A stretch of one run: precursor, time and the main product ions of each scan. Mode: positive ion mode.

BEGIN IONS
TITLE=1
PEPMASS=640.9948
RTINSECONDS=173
146.0556 41
213.9556 33
214.9868 29
215.0388 68
222.0846 32
239.1299 29
260.9568 33
272.1132 33
278.9923 27
281.9998 27
298.1443 30
328.0401 36
345.8640 38
358.9545 27
363.2481 32
372.0672 35
377.9004 39
397.9720 38
418.8425 36
434.7749 27
445.5070 41
450.8673 29
453.4267 33
477.0858 29
479.1356 36
502.8232 38
504.9952 39
528.8380 39
535.8832 29
541.9923 41
546.0914 35
564.9996 30
577.9589 41
582.0245 30
602.0187 100
603.0278 86
END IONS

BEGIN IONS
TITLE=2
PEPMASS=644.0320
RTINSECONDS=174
190.9515 30
265.9596 39
267.9641 28
274.0189 25
315.9546 23
323.0327 20
337.0989 23
337.2147 25
339.9066 24
340.0349 27
367.4447 27
388.4418 24
390.8824 25
391.9074 33
402.9855 28
456.7657 30
459.9795 20
469.1746 23
472.9006 24
473.1458 23
475.1087 46
483.4171 22
509.0431 31
517.9432 24
518.1783 28
525.1141 24
543.9783 33
557.0157 23
559.8982 25
562.0238 28
602.0240 60
602.1098 33
617.9666 72
640.9006 35
640.9996 100
641.5060 35
END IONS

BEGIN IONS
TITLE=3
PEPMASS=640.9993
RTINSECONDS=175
140.0642 23
254.9178 24
260.1313 21
263.1247 21
272.9325 30
275.0076 24
285.1231 21
288.9338 24
316.6725 21
321.1063 26
345.0720 23
346.8923 21
411.9707 22
438.9730 20
455.9984 24
457.9918 23
458.9740 22
514.3615 23
517.9990 25
535.5016 22
564.2008 21
575.9626 28
576.6023 28
578.4706 30
582.0087 37
583.5242 21
597.1436 20
602.0154 49
603.0356 29
603.8940 25
607.0744 23
610.6229 30
622.0377 31
623.0388 50
628.8436 21
641.0082 100
END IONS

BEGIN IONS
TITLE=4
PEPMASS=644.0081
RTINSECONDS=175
118.0838 2
152.0761 4
168.0114 2
186.0880 3
204.9744 2
228.9105 2
239.9305 2
243.1155 2
266.9109 2
306.9969 3
341.8565 3
348.9471 2
393.9650 2
455.5377 2
455.9853 2
458.8049 2
487.9422 2
522.0025 2
524.0640 2
537.2682 3
545.4565 2
553.9293 2
577.9588 2
578.9506 2
582.0278 2
582.1266 2
601.9172 3
602.0277 8
603.0298 3
606.0204 2
622.0278 2
640.4043 2
641.0015 17
641.1252 2
641.5048 8
644.0108 100
END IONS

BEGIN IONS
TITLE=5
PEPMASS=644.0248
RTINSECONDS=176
160.1394 9
191.0827 10
247.9322 10
268.9262 9
268.9539 8
283.9739 10
310.9453 10
317.8579 10
326.6628 8
331.9562 10
337.1117 8
338.1091 9
340.3444 9
366.8281 14
409.8985 11
415.0273 8
429.1820 10
444.2052 12
455.4920 12
472.3585 17
479.7647 9
485.6990 8
495.2323 13
518.0074 10
521.9858 15
538.1301 9
561.6951 9
602.0211 25
614.5938 11
622.0309 12
641.0049 100
641.4512 9
641.5002 26
641.8666 9
642.3620 14
642.5006 17
END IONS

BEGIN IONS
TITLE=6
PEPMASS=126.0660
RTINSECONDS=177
84.9598 100
100.0391 6
102.9387 6
102.9672 13
126.0675 11
END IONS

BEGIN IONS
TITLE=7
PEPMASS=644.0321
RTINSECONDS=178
84.9592 21
173.9544 18
242.9193 15
247.9347 16
264.9747 15
273.0157 13
295.1543 15
337.9999 13
358.0497 15
374.9670 22
391.9218 17
403.1852 13
426.8303 20
511.2191 18
513.5701 20
519.8949 15
520.9711 16
524.2855 24
540.0117 14
544.8934 16
553.7104 16
564.9604 24
578.2460 15
581.2960 17
581.9977 20
583.1410 17
586.9266 20
601.6152 15
602.0230 85
603.0361 14
604.8752 20
622.0338 15
639.9495 22
641.0101 100
641.2075 14
641.5175 14
END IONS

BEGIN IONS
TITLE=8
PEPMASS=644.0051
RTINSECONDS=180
125.9945 1
142.0043 2
186.0687 2
191.9575 2
198.9598 1
256.0663 1
288.9810 2
329.1205 2
337.1080 2
372.3462 2
376.9944 2
380.2414 2
398.9023 1
415.1385 2
434.2416 2
442.3122 3
471.9731 2
474.0005 1
476.8159 2
480.9588 1
481.2737 2
503.1589 1
514.8367 1
515.1896 2
519.4509 1
539.9745 2
543.2946 2
546.8867 2
565.6255 2
597.7012 2
598.1437 2
602.0227 2
631.0156 2
640.9958 12
641.5031 5
644.0101 100
END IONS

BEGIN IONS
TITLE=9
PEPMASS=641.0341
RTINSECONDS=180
149.0627 26
159.0079 24
161.0007 24
189.0221 24
207.9445 21
243.9370 26
249.0691 24
249.9209 33
283.0269 22
301.8008 29
320.1668 27
326.0853 25
330.0492 36
372.8243 28
383.0457 30
391.1875 26
418.9656 33
434.9213 31
455.9876 22
459.9833 33
463.8806 21
473.0556 24
481.9309 29
485.2090 22
500.9908 22
513.9714 21
519.9969 21
532.9598 36
539.0103 28
541.2058 30
582.0150 25
600.4065 25
602.0151 100
603.0171 28
621.9971 27
638.0457 30
END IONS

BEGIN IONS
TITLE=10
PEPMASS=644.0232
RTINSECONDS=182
127.0464 13
171.0264 19
227.0981 13
228.8593 15
232.9037 13
290.0149 14
296.9330 16
301.0713 16
309.9479 12
313.0767 13
327.6926 20
335.0923 14
341.2461 15
344.9574 18
345.0630 28
359.0729 14
365.1541 12
381.9706 17
393.9930 19
404.9453 18
412.1129 15
434.0599 18
454.3434 16
536.9896 16
540.0054 21
540.9180 14
541.9968 18
543.0224 15
543.7316 18
552.9409 18
554.8199 13
570.5269 21
602.0250 42
603.0258 29
641.0089 100
641.4923 39
END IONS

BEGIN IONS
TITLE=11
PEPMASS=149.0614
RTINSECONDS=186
80.9921 4
81.0667 5
88.0221 4
93.0670 6
97.0077 4
105.0310 23
125.9949 4
130.0841 4
131.0954 5
132.0007 5
140.0338 4
144.9531 5
146.0340 8
149.0586 100
END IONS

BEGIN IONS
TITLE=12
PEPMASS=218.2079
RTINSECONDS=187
98.9744 7
105.0325 25
106.0852 15
135.9230 6
155.0019 7
156.0728 10
176.0405 9
176.9606 5
177.0154 7
195.0509 6
197.0157 14
199.1903 6
200.1995 6
218.2105 100
END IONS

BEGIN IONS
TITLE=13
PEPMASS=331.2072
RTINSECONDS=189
102.9705 4
149.0582 70
149.8198 5
150.0597 7
175.0368 4
179.0087 4
184.9435 6
184.9797 7
194.9761 4
205.0102 5
208.9661 4
209.0703 4
224.0957 6
255.1194 6
261.1046 6
267.0730 4
277.0587 5
279.0280 9
279.9373 5
290.9959 4
291.9218 5
297.0461 6
297.9966 7
307.0227 5
329.0962 4
329.1956 20
329.2302 6
331.2099 100
END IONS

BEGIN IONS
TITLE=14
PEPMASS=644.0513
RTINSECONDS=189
121.0761 25
184.0844 22
212.9171 20
246.9544 19
261.0341 25
262.9333 14
293.9572 21
317.1704 16
323.9073 17
371.9622 28
380.0022 16
393.9753 16
423.9226 15
451.5156 19
458.0674 15
461.9220 16
475.0128 23
485.9047 37
494.3232 20
499.1883 14
500.8831 19
514.5860 16
519.9995 15
535.5390 24
540.6687 16
557.6360 24
562.0358 20
582.0315 24
583.0231 16
595.9593 19
601.9583 32
602.0229 78
603.0384 26
624.1885 18
641.0032 100
641.1816 19
END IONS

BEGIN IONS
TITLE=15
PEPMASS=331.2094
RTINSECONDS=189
95.0517 6
105.0363 12
136.9257 4
149.0599 38
150.0642 8
162.0137 7
164.1100 6
205.1363 3
222.0910 3
225.9967 3
229.0655 4
248.0915 6
249.1261 6
256.9621 3
275.0693 5
288.9045 4
289.9448 4
298.0080 4
303.1449 4
303.1933 4
326.9091 5
329.1912 10
331.2091 100
END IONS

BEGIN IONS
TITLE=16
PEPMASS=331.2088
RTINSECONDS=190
105.0297 4
109.0758 2
113.0600 2
140.9927 3
149.0590 28
153.0515 2
165.0556 2
189.0781 2
189.1114 2
191.0131 2
207.1225 2
209.0716 3
225.0180 4
227.1969 2
231.0386 2
236.9201 3
247.0471 2
260.1039 2
280.9469 2
284.2679 2
288.0721 3
313.1900 3
321.1977 2
328.7508 2
329.2025 9
331.2093 100
END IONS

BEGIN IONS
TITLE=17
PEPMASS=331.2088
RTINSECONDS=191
89.0590 1
105.0331 3
111.0784 1
149.0600 25
150.0658 2
158.9103 1
181.0473 1
194.1688 1
205.0311 2
238.1081 1
245.0658 1
249.7393 2
256.0617 1
258.1615 1
262.9618 2
263.0889 2
263.9688 2
277.0193 1
279.0634 1
286.9399 1
289.9384 1
295.9820 1
297.8985 1
307.6832 1
311.0972 1
313.1305 1
315.1613 1
326.0553 2
326.2395 2
329.1921 5
329.2311 1
331.2087 100
END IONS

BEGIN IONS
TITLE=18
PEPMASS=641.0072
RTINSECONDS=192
185.1258 21
209.0495 14
279.0746 14
285.0598 12
289.9384 17
290.8898 12
304.9658 15
311.1931 18
322.8976 15
324.9691 14
327.1361 12
328.7686 19
331.9530 21
334.0063 13
337.9336 17
346.8572 14
367.1043 13
374.9705 23
391.9701 14
393.9627 13
410.8946 12
434.9898 12
451.0784 19
461.4939 12
462.0099 19
504.3680 12
526.8132 16
529.9584 21
531.2826 17
550.6439 17
557.8624 14
578.9850 12
601.9973 23
602.0452 16
615.8290 14
641.0103 100
END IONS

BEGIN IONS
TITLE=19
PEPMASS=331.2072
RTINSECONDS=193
95.0493 5
105.0165 5
125.1297 10
145.0942 8
149.0608 65
165.0392 4
190.0959 6
201.0047 9
213.0964 6
230.0344 8
264.0302 4
266.9075 5
280.9473 5
288.9659 7
303.1846 6
303.2151 5
305.0265 9
307.0029 7
309.9801 6
329.1932 23
331.2081 100
END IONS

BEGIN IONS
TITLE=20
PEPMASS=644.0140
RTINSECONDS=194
149.0724 4
204.0905 2
226.9131 2
237.1357 2
242.9243 2
246.9191 4
265.9563 3
268.9253 2
294.9353 2
310.0256 2
311.1883 2
331.9508 2
357.2429 3
358.9202 2
363.8367 3
379.7834 3
385.2868 3
402.4718 2
411.2189 2
420.2084 2
434.0447 2
446.1905 2
488.8200 3
514.8983 2
582.0377 3
584.9910 2
602.0182 12
617.5814 2
618.0572 2
628.3962 2
634.2460 2
635.4082 2
640.6318 3
641.0032 8
641.4988 3
644.0102 100
END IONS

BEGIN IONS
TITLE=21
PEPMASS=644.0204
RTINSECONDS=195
114.0633 24
140.0085 22
169.9542 16
259.0403 21
266.1810 23
291.9407 18
311.9400 19
326.0802 33
337.7927 19
341.9885 27
354.9922 25
364.9644 19
376.8749 26
398.0231 35
398.9029 16
399.1416 23
406.8635 17
426.0121 30
471.2479 21
476.9262 18
483.2211 19
501.9846 28
506.5761 21
527.8612 19
529.3613 24
534.9595 21
547.1125 22
556.4761 29
579.5220 24
601.9797 18
602.0230 21
602.9869 24
639.8034 32
640.9963 100
641.4889 30
642.0159 34
END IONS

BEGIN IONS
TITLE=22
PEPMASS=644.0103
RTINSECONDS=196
123.9941 3
230.9325 3
242.0859 3
245.0987 3
268.9317 3
286.9774 4
291.9435 3
295.9495 4
303.1060 5
307.9435 3
321.0332 3
321.9218 4
325.1718 4
345.4008 3
355.1974 5
412.9197 4
420.5111 3
456.9746 3
458.0326 5
466.9228 4
472.2898 4
494.9531 4
510.0099 3
551.9471 3
562.0062 4
573.2299 5
594.6993 5
602.0269 8
603.0414 4
612.0845 7
623.0577 4
640.9909 12
641.2296 3
641.4947 7
642.0010 5
644.0120 100
END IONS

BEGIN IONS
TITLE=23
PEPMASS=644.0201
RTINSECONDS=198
86.0936 21
182.9697 23
242.1904 27
250.9416 24
256.8955 20
263.0304 18
277.9612 16
298.9347 17
329.9992 23
333.9258 17
352.9519 19
364.0206 20
365.8622 22
379.1200 25
394.9769 26
398.9858 19
403.7473 18
445.1158 21
450.7804 18
465.1730 21
475.0327 21
520.0159 17
522.5091 19
522.9827 20
537.6248 17
538.0021 17
564.8972 22
584.0352 30
598.1926 18
602.0236 100
603.2538 17
622.0433 22
623.3513 34
640.9976 37
641.5188 40
642.0052 26
END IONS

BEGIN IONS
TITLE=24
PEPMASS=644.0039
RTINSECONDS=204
126.0555 3
233.0937 3
251.9794 3
290.9289 5
303.0796 4
327.8080 3
328.8912 4
350.9558 4
362.8848 3
387.1647 3
398.8603 4
402.9087 3
402.9921 4
434.8798 4
448.9268 3
464.8124 3
484.8363 3
520.0208 3
531.5699 4
541.3224 4
557.0201 3
558.7588 3
560.1585 3
572.9620 4
572.9983 5
574.7260 3
602.0137 8
602.1091 3
622.0264 5
623.0276 4
632.8352 4
641.0076 15
641.3774 4
641.5322 5
641.7852 4
644.0125 100
END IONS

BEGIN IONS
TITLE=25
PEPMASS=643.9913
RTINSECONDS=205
170.9011 23
247.9194 20
252.1028 17
262.0984 18
264.9325 19
278.1255 20
322.9655 20
334.9056 24
352.9638 17
388.0913 23
389.9441 28
390.8658 37
401.2007 17
429.6891 20
444.7794 18
451.0389 27
465.9283 23
497.9887 21
509.8577 21
512.8450 23
516.9414 18
526.0206 18
540.8906 23
543.0027 21
562.0094 22
580.0015 18
582.5576 19
592.6599 19
602.0186 21
602.5983 23
617.9880 20
641.0043 100
641.3617 18
641.4746 38
641.5066 53
642.0150 19
END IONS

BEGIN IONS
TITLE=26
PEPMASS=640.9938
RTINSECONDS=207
145.0453 39
177.0046 35
212.9174 38
270.0470 35
297.9917 38
321.0283 30
321.1495 35
327.9499 41
337.1071 39
338.9028 45
349.1389 44
353.1302 58
369.9585 41
391.0921 32
409.9849 32
412.7944 31
412.9747 59
437.9568 35
455.1325 28
493.0197 34
494.5503 32
496.7914 31
515.5152 49
519.7884 34
519.9960 34
525.9611 31
537.0184 39
537.9749 30
541.9866 42
547.6229 35
568.9096 31
602.0007 37
602.0378 52
619.2362 32
622.0107 46
641.0031 100
END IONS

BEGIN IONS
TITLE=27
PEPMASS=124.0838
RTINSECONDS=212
84.9603 7
124.0869 100
END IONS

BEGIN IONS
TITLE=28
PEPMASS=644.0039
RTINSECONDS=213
87.0240 7
160.0045 4
179.0164 4
289.0234 5
313.1479 6
329.0130 4
332.9237 4
349.0790 5
355.0081 4
373.9492 4
393.9927 4
419.2769 4
422.1024 4
430.1749 5
480.0048 7
491.7361 3
516.4553 5
518.0649 7
521.3410 3
526.9365 3
535.0244 3
538.1938 4
552.1083 4
575.9503 3
589.1031 4
594.8545 3
602.0165 15
604.2252 4
613.4318 4
622.0198 6
634.9123 4
640.7540 5
641.0070 14
641.3411 4
642.2515 4
644.0057 100
END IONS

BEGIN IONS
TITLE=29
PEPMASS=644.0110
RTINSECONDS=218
183.0291 6
226.9510 6
266.0117 4
290.9023 5
326.9106 5
331.9403 5
334.9102 4
337.0992 4
369.2398 5
376.8957 4
408.7746 5
435.1451 9
468.3599 5
474.1581 5
499.0058 4
504.8870 5
505.0428 5
508.0243 4
510.3595 5
512.4877 5
518.9724 6
521.4538 4
525.5017 7
540.0109 7
540.9981 5
541.1457 4
554.5030 6
556.6981 5
583.2256 5
602.0265 12
620.0009 6
637.9924 6
641.0007 17
641.5134 10
642.0073 5
644.0089 100
END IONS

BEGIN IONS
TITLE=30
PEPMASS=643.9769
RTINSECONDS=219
136.0056 37
142.9482 29
154.0835 27
168.1219 26
266.1924 31
280.1207 43
288.9832 25
289.9507 27
291.9465 27
316.9506 29
318.0386 33
318.8942 30
324.1555 42
345.0594 29
396.9034 38
409.2446 30
412.9841 32
442.3733 26
444.8533 31
478.8534 40
481.0331 31
491.3654 40
506.9331 32
511.6088 26
517.9989 25
521.9723 26
538.7393 25
548.9495 29
551.5223 29
602.0106 70
622.0169 44
625.2580 25
640.9586 56
641.0087 100
641.2964 26
642.0169 26
END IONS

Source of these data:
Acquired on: impact
Run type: blank
Method: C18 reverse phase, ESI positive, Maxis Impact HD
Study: Malawi Legume Study
